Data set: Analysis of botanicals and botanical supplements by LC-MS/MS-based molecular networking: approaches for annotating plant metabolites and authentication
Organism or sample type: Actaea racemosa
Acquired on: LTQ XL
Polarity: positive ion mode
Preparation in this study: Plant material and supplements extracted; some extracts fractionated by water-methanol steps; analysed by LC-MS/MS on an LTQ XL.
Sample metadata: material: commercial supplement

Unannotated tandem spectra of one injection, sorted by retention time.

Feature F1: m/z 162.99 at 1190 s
84.02  50
88.83  56
94.86  46
104.97  531
105.80  54
107.01  269
116.90  68
118.67  44
120.04  208
120.98  182
125.38  41
130.85  420
131.99  247
133.02  861
134.89  284
145.02  1000
147.17  235
147.86  45
149.08  185
162.94  214

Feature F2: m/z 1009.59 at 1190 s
605.91  175
643.51  180
668.69  164
681.81  151
737.02  229
810.71  517
814.01  335
836.81  165
847.79  255
857.95  198
858.90  296
883.40  133
884.36  184
893.31  186
907.84  134
913.22  264
930.05  981
934.77  236
939.05  393
943.00  264
944.62  200
948.53  229
962.77  602
965.88  243
971.38  168
980.80  144
983.24  436
986.46  171
989.64  218
991.26  772
992.11  1000
993.07  471
994.36  248
998.06  518
998.78  608
1009.86  206

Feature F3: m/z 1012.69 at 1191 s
527.08  217
590.27  225
605.14  138
689.17  195
719.51  132
759.37  227
833.41  197
851.34  228
861.65  206
869.27  274
876.85  171
886.35  255
889.64  161
893.00  411
924.93  143
926.84  318
936.03  195
941.76  132
953.78  187
962.67  774
964.14  691
965.82  149
967.12  184
969.39  232
974.70  671
975.50  772
983.99  1000
986.05  610
987.43  775
989.28  284
990.48  577
993.83  793
995.07  931
995.86  430
1006.78  164
1007.44  335

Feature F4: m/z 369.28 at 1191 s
122.88  198
181.09  303
181.88  97
183.06  174
193.02  96
195.11  263
197.10  300
207.17  804
225.06  275
237.13  385
251.25  258
254.98  232
265.26  109
266.75  263
269.18  197
278.93  113
281.21  355
286.26  294
295.14  580
300.87  96
304.31  293
309.23  396
311.28  733
318.71  152
323.21  125
324.26  184
325.39  325
327.12  381
333.05  261
337.26  648
338.44  102
351.04  1000
352.27  193
354.82  206
360.18  189
360.84  196

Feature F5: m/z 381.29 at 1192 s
149.28  44
179.25  79
180.99  70
186.91  51
208.99  174
223.17  147
233.12  81
235.06  111
237.06  74
245.40  44
249.20  118
251.29  66
253.15  83
267.32  75
271.01  47
272.55  70
277.25  75
279.21  126
281.25  42
293.28  331
300.20  51
307.20  219
311.06  59
313.26  86
319.17  61
321.24  1000
323.11  453
329.32  51
335.21  44
345.31  111
349.20  245
351.21  47
353.17  76
363.04  890
363.93  139
364.53  83

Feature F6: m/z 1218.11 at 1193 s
352.54  74
455.11  54
590.10  141
603.45  81
653.17  198
854.04  121
861.46  67
873.25  154
917.90  246
973.71  139
979.32  238
987.69  167
1034.13  80
1037.30  517
1081.12  145
1113.73  352
1143.15  54
1144.58  106
1157.72  315
1171.63  111
1173.59  84
1175.31  58
1182.34  113
1183.47  428
1185.51  59
1187.45  108
1193.17  1000
1194.36  44
1195.36  508
1197.74  716
1199.54  48
1200.63  572
1203.07  117
1203.89  399
1204.62  127
1206.01  235

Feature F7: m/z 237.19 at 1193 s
122.93  186
137.09  43
139.04  83
162.99  64
168.94  57
177.02  1000
179.09  536
180.10  92
180.87  65
191.09  121
193.02  44
195.03  135
204.97  352
207.07  693
208.11  88
209.28  88
218.53  375
219.23  239
221.04  94
223.12  93
237.06  114

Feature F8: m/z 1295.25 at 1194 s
481.00  52
704.67  247
814.82  65
848.52  286
921.61  104
940.40  336
956.32  111
957.42  498
1007.11  384
1062.31  146
1129.43  213
1132.46  60
1191.03  131
1206.99  175
1207.98  108
1209.92  711
1222.71  141
1226.94  72
1231.31  136
1239.28  307
1245.03  546
1248.54  72
1255.07  347
1258.42  78
1259.68  125
1261.11  234
1261.74  253
1264.44  75
1267.40  193
1269.15  401
1271.58  293
1274.68  574
1276.12  1000
1280.49  723
1281.27  595
1284.76  244

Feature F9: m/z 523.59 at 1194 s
219.38  192
273.07  186
277.22  227
306.26  198
308.14  195
345.24  281
355.09  242
356.41  216
374.35  244
379.29  196
396.69  193
400.40  187
403.53  219
404.99  187
406.23  309
407.02  196
437.86  357
451.31  176
455.22  343
462.55  261
463.55  227
464.38  216
465.18  560
469.63  197
477.20  636
479.64  873
485.49  245
487.10  455
491.05  726
492.08  430
493.10  688
505.44  1000
506.39  428
507.60  335
514.13  535
523.29  392

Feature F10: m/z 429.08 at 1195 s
185.03  93
215.01  83
239.11  59
252.96  215
261.02  109
279.31  45
286.23  75
298.89  65
316.06  80
339.40  44
341.00  314
343.32  54
355.46  55
368.28  56
369.25  52
371.14  95
381.29  44
382.97  1000
386.30  40
390.21  44
393.29  49
396.55  63
397.33  167
398.79  443
399.60  203
400.37  60
401.26  140
410.19  178
411.33  256
412.34  71
413.62  56
418.10  55
419.10  58
419.79  141
420.52  60

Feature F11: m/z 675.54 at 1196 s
419.03  56
444.75  91
453.28  47
455.21  36
485.77  35
494.54  110
503.87  30
514.51  49
518.77  41
525.54  134
527.61  62
543.58  42
560.26  68
574.71  38
578.31  58
579.34  28
585.38  73
610.95  43
615.40  68
616.63  141
618.23  76
629.20  73
631.28  45
636.96  84
638.55  41
639.49  55
644.59  40
645.51  63
646.39  206
651.89  38
656.54  119
657.57  285
658.31  54
659.78  37
665.76  33
675.45  1000

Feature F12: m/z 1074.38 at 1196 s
679.88  581
737.33  217
775.52  328
811.26  226
813.67  285
819.09  442
861.07  536
877.75  525
906.38  430
936.04  702
938.30  226
947.26  519
963.09  648
968.53  257
988.60  340
991.82  248
1001.79  257
1005.76  283
1009.80  763
1012.58  247
1014.40  1000
1016.76  282
1024.25  279
1027.80  582
1031.22  274
1035.91  238
1037.53  257
1040.09  625
1051.10  275
1055.75  316
1056.71  847
1057.68  904
1058.85  530
1059.46  597
1060.72  714
1064.40  550
